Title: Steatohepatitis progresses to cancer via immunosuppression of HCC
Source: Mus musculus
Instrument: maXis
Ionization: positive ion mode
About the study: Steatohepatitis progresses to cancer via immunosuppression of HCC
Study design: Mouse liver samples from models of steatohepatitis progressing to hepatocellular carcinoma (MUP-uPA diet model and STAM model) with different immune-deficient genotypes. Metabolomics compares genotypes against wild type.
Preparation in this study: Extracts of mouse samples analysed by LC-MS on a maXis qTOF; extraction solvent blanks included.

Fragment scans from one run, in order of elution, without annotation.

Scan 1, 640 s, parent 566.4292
above 15% of base peak	564.3557, 563.3615, 480.1031, 433.2394, 388.2622, 387.7802, 387.2747, 342.3064, 341.3045, 324.2326, 310.3054, 300.2836, 283.2756, 267.2610, 248.0901, 231.0112, 221.1230, 205.8775, 167.0969, 85.1039
below 15%	133.0513, 97.0997

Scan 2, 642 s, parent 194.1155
above 15% of base peak	194.1146, 135.0449
below 15%	189.1255, 177.1062, 170.0949, 143.9699, 133.0823, 113.9367

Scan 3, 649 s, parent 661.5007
above 15% of base peak	661.5039, 347.2500, 337.2325
below 15%	658.4730, 658.3939, 657.7753, 613.3304, 560.4940, 524.5041, 521.4727, 520.4728, 456.2420, 439.2131, 376.7490, 348.2406, 347.0732, 337.1902, 251.1914, 187.1464, 163.1479, 148.0728, 84.0837

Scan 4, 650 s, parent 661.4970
above 15% of base peak	661.5021, 658.4603, 337.2335
below 15%	648.6849, 620.3314, 618.4525, 601.4197, 531.0144, 525.5095, 525.4727, 524.4820, 521.4839, 520.4666, 504.7559, 458.3712, 446.7164, 383.1018, 381.2611, 347.2484, 302.1965, 166.0607, 75.9062

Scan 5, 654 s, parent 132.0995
above 15% of base peak	132.0988, 86.0952
below 15%	126.9661, 121.9431, 109.0188, 92.9006

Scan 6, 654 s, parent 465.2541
above 15% of base peak	465.2553, 431.2641, 391.2211, 375.2078, 373.1963, 186.0893
below 15%	463.3174, 463.2475, 449.2202, 439.9095, 417.2511, 401.7951, 389.2179, 340.1816, 300.2502, 300.0811, 287.0149, 277.0178, 245.1032, 197.9154, 136.0906, 124.9843

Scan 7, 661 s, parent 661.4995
above 15% of base peak	661.4995, 524.5102, 522.4875
below 15%	641.5032, 637.1469, 618.8944, 602.2587, 576.5820, 551.3444, 550.6863, 525.5042, 523.4984, 523.4650, 522.4022, 496.2646, 437.2193, 389.2317, 366.1469, 353.1968, 308.2910, 299.2161, 81.0696

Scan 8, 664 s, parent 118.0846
above 15% of base peak	118.0834
below 15%	104.0119, 100.9427, 94.9443, 76.9288

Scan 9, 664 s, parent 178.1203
above 15% of base peak	178.1210, 135.9248
below 15%	169.9407, 161.1047, 152.9923, 151.1092, 149.0053

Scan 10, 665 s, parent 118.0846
above 15% of base peak	118.0854
below 15%	104.0139, 100.0716

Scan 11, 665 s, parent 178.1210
above 15% of base peak	178.1192, 119.0467
below 15%	137.9597, 135.9277, 91.0533

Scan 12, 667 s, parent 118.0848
above 15% of base peak	118.0854
below 15%	94.9411, 76.9335

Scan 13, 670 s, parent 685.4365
above 15% of base peak	685.4338
below 15%	682.6282, 656.6030, 642.4462, 628.9750, 569.3494, 527.2622, 506.3864, 476.3381, 451.2751, 449.2543, 414.8517, 412.9815, 389.2435, 342.8057, 315.2846, 264.2112, 241.1889, 229.1717, 155.0025, 149.0580, 93.0514

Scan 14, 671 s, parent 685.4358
above 15% of base peak	685.4368
below 15%	683.4686, 569.3188, 557.3027, 511.4145, 505.7798, 502.5792, 484.2388, 466.2968, 440.1993, 424.7896, 419.0268, 396.2157, 394.2473, 393.1967, 387.0732, 357.2712, 277.2138, 224.1332, 184.0745, 137.0578, 117.9549

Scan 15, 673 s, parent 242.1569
above 15% of base peak	240.1581, 229.1415, 228.1460, 220.1361, 202.1570, 196.2136, 193.9956, 189.9942, 171.0845, 168.9773, 166.9800, 158.9804, 157.9368, 135.9860, 120.9538, 118.9621, 93.0555

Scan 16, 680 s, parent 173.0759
above 15% of base peak	173.0764, 128.1279
below 15%	167.9657, 154.9648, 148.9404, 144.9630, 133.9274, 131.9915, 130.0645, 95.0837

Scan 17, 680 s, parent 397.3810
above 15% of base peak	397.3795, 236.9872, 176.9701, 161.1346, 149.1356, 147.1163
below 15%	352.6745, 289.2397, 287.2856, 280.0158, 278.0179, 269.0981, 257.2245, 215.1792, 201.1701, 189.1655, 189.1413, 184.0722, 175.1478, 158.9517, 133.1007, 95.0853

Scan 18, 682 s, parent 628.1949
above 15% of base peak	445.1175, 373.0943, 372.0997, 371.0993, 359.0225, 357.0654, 356.0663, 355.0691, 299.0598, 285.0075, 281.0496, 266.9964, 225.0412, 223.0609
below 15%	446.1208, 429.0838, 397.3750, 301.0577, 300.0588, 297.0812, 286.0060, 207.0320

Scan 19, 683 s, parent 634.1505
above 15% of base peak	634.1476, 373.0938
below 15%	448.1308, 375.0946, 374.1055, 372.1011, 371.1017, 360.0292, 359.0626, 358.0627, 357.0625, 355.0613, 302.0682, 301.0589, 299.0706, 288.0024, 226.0594, 225.0582, 224.0646, 223.0951, 223.0616, 151.0370

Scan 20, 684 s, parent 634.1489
above 15% of base peak	634.1520, 632.4044, 631.4514, 616.4658, 571.3083, 495.4920, 494.4929, 375.1023, 374.0946, 373.0945, 372.2558, 359.0718, 300.8895, 300.0648, 297.0815, 287.0084, 225.0632, 216.1326, 208.0297
below 15%	613.0269, 268.0362, 87.0423

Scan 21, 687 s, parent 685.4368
above 15% of base peak	685.4383
below 15%	683.4891, 682.9568, 681.4861, 665.4623, 644.3262, 625.3764, 585.4482, 554.9790, 495.2602, 390.2755, 353.2710, 339.2927, 328.0851, 316.1195, 306.1730, 282.2560, 279.2091, 249.2104, 227.1810, 159.1125, 112.0857

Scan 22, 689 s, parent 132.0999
above 15% of base peak	132.0996, 97.0104, 86.0923
below 15%	115.9606, 110.0128, 109.0200, 106.0145, 104.9512, 100.0095, 98.0056, 88.9992

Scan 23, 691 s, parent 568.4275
above 15% of base peak	568.4295, 476.3695, 300.2833, 282.2780, 264.2651, 207.1131, 183.1136, 171.1172
below 15%	548.5419, 477.3801, 430.3176, 253.1969, 226.1406, 198.1312, 196.1289, 193.1568, 187.1413, 184.1263, 155.0837, 147.1167, 135.1147, 119.0849

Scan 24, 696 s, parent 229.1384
above 15% of base peak	229.1386
below 15%	207.0092, 186.9778, 184.8825, 182.9563, 163.9617, 162.9022, 159.9676, 151.1211, 141.0665, 126.0520

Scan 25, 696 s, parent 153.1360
above 15% of base peak	153.1369
below 15%	111.0897

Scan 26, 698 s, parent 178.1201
above 15% of base peak	178.1184, 160.9609, 135.9239
below 15%	153.9342, 136.0916, 119.0483

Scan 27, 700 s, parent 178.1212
above 15% of base peak	178.1200
below 15%	171.9455, 135.9287, 119.0495, 94.8988, 80.9487

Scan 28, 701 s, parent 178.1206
above 15% of base peak	178.1202, 135.9240
below 15%	166.9846, 153.9346, 81.0320

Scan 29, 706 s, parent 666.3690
above 15% of base peak	666.3668, 664.4626, 663.4507, 622.3087, 621.3088, 552.3290, 551.3224, 509.1829, 495.2659, 439.2028, 279.1116, 271.2024
below 15%	664.4199, 608.4005, 607.3853, 496.2711, 434.1445, 383.1367, 355.2583, 335.1669, 223.0464, 147.1150

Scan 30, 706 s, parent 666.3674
above 15% of base peak	666.3677, 663.4577, 621.3132, 551.3275, 509.1833, 495.2665, 279.1115, 223.0491
below 15%	664.5519, 664.4512, 622.3345, 622.2943, 565.2524, 552.2592, 453.1124, 439.2023, 433.1584, 327.0741, 309.2361, 297.1356, 205.0377, 147.1167

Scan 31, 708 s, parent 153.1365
above 15% of base peak	153.1378
below 15%	135.9279, 135.0755, 135.0504, 133.9288, 111.0148

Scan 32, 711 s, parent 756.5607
above 15% of base peak	756.5575, 184.0713
below 15%	755.0378, 754.5935, 753.5373, 753.4039, 753.1738, 748.0223, 739.5252, 530.1720, 519.4714, 496.0271, 313.2745, 299.2605, 204.0709, 185.0741, 177.0496, 154.9978, 149.1248, 146.9774, 127.1051, 124.9991

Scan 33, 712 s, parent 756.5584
above 15% of base peak	756.5516, 184.0720
below 15%	753.5150, 737.5414, 715.4797, 708.1151, 614.5501, 613.5471, 474.1610, 397.0960, 351.2254, 341.2910, 339.0015, 315.1403, 291.2060, 230.1510, 195.0038, 186.0780, 185.0707, 124.9421, 109.0984, 87.0440

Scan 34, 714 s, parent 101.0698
above 15% of base peak	101.0689
below 15%	89.9996, 89.0044, 79.9953

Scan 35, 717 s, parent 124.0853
above 15% of base peak	124.0854
below 15%	116.9702, 115.9628, 83.0628

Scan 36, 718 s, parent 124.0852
above 15% of base peak	124.0854
below 15%	115.9654, 83.0592

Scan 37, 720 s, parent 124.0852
above 15% of base peak	124.0849
below 15%	115.9671

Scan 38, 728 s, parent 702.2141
above 15% of base peak	446.1192, 445.1196, 429.0861, 373.0968, 372.0990, 371.0993, 359.0284, 356.0667, 355.0681, 299.0607, 297.0792, 285.0058, 225.0409, 223.0615
below 15%	702.2100, 559.4726, 447.1155, 430.0877, 360.0269, 281.0493, 266.9954, 224.0617

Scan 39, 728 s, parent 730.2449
above 15% of base peak	730.2415, 728.4824, 727.9687, 727.5259, 727.4730, 719.7670, 713.5754, 712.5759, 532.5099, 418.2407, 417.2430, 371.0991, 313.2747, 282.2697, 265.2722, 264.2661, 184.0706
below 15%	728.1793, 727.5706, 726.4935, 711.5192, 134.9987

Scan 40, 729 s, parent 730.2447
above 15% of base peak	730.2475, 728.4664, 727.9696, 727.4746, 264.2682, 184.0712
below 15%	728.0767, 727.8909, 727.4016, 712.5670, 686.4451, 685.4214, 586.5142, 550.5203, 532.5275, 496.3239, 399.2251, 355.0791, 339.3001, 314.2781, 264.2295, 254.0189

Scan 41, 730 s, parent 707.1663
above 15% of base peak	707.1697, 705.5414, 705.4636, 703.5292, 689.5074, 564.5334, 563.5249, 495.2669, 373.0970, 314.2755, 313.2729
below 15%	447.1170, 439.2124, 431.0764, 429.0926, 372.0949, 357.0730, 355.0733, 285.2435, 285.0108, 225.0610, 223.0594

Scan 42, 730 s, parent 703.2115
above 15% of base peak	701.5120, 564.5272, 562.5197, 559.4745, 446.1264, 445.1188, 429.0879, 373.0913, 372.0995, 371.0990, 371.0647, 359.0238, 356.0689, 355.0662, 313.2747, 300.0581, 299.0563, 297.0770, 285.0048, 266.9997, 223.0610, 184.0721

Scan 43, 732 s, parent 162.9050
above 15% of base peak	162.9037
below 15%	156.9138, 147.0759, 136.9821, 123.0488

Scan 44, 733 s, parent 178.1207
above 15% of base peak	178.1194, 153.9350
below 15%	173.9454, 153.9138, 135.9268, 135.0936, 119.0452, 111.0949

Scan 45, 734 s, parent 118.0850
above 15% of base peak	118.0846
below 15%	78.9339

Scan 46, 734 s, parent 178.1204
above 15% of base peak	178.1228, 123.0838
below 15%	153.9341, 137.9247, 119.0494, 112.9053

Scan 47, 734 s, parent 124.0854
above 15% of base peak	124.0850
below 15%	121.1457, 96.0537

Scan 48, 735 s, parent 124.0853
above 15% of base peak	124.0857
below 15%	107.0573

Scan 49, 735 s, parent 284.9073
above 15% of base peak	281.8927, 279.8891, 263.8853, 261.8936, 245.8783, 243.8712, 233.8926, 228.8903, 219.8978, 212.9453, 181.1722
below 15%	266.1252, 248.8954, 247.2370, 235.8879, 232.8642, 218.9158, 216.9211, 182.8999, 138.9961, 117.0520, 80.9485

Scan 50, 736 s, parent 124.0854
above 15% of base peak	124.0852
below 15%	116.9694, 115.9722, 83.0469

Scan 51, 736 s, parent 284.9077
above 15% of base peak	283.1446, 279.8995, 263.8832, 261.8907, 243.8820, 235.8910, 233.8966, 230.8708, 220.8694
below 15%	283.2839, 283.2214, 283.1119, 283.0560, 280.8947, 270.2129, 270.1815, 234.9000, 231.9985, 221.8780, 218.9194, 206.1168, 123.0363

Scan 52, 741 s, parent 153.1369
above 15% of base peak	153.1354
below 15%	135.9287, 126.0528

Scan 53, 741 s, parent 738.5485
above 15% of base peak	738.5468, 735.4879, 735.4368, 184.0721
below 15%	736.5021, 736.4540, 736.0175, 735.5634, 734.9792, 722.5442, 658.7557, 651.3998, 621.4108, 565.3533, 484.2916, 430.1050, 427.0520, 394.0996, 273.1688, 195.0019, 185.0769, 118.0873

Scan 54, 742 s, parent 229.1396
above 15% of base peak	229.1400, 163.9622
below 15%	211.1024, 195.0925, 190.0529, 187.1181, 186.9791, 184.8886, 150.0603, 149.0704, 145.9543, 132.0535, 128.9531, 119.9767, 115.9619

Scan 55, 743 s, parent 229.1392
above 15% of base peak	229.1389
below 15%	217.9859, 210.8907, 200.1095, 189.1099, 184.8775, 183.1071, 163.9612, 163.9399, 133.9693, 118.9660

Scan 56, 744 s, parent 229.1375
above 15% of base peak	229.1380
below 15%	189.1042, 187.9872, 186.9836, 185.8864, 184.8822, 181.9769, 174.1028, 165.9579, 164.2011, 142.9882, 141.9746, 130.0785, 129.9657

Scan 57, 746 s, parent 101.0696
above 15% of base peak	101.0702
below 15%	99.0053, 98.0065, 97.0078, 93.9832

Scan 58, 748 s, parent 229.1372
above 15% of base peak	229.1377
below 15%	211.1315, 208.9046, 204.1068, 186.9788, 184.8922, 148.0866, 119.9730, 119.9523, 85.0888

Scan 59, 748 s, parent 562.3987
above 15% of base peak	562.4030, 560.5260, 560.3854, 559.5120, 559.3832, 518.3445, 517.3453, 476.3069, 475.2932, 475.2470, 419.2294, 364.1714, 363.1728, 307.1064, 251.0436
below 15%	560.4613, 559.8564, 455.2765, 448.8035, 420.2317, 107.9681, 99.0754

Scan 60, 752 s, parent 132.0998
above 15% of base peak	132.1010, 121.9653, 120.0229, 97.0081, 86.0958
below 15%	110.0130, 101.1108, 90.9710, 87.0987

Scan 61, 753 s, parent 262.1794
above 15% of base peak	262.1764
below 15%	245.1471, 243.8846, 237.9841, 220.8900, 219.1207, 202.9865, 189.0861, 188.1258, 176.0831, 123.0521, 115.9614

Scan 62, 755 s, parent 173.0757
above 15% of base peak	173.0741
below 15%	156.9612, 133.9268, 126.9638

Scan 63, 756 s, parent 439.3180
above 15% of base peak	439.3202, 173.0188
below 15%	437.3074, 437.2052, 418.9897, 416.3028, 389.9984, 353.9803, 338.8912, 315.1696, 270.9836, 254.0593, 217.0314, 215.9299, 203.0370, 191.0271, 190.9967, 184.8880, 159.9928, 149.9747, 145.0989, 125.0003
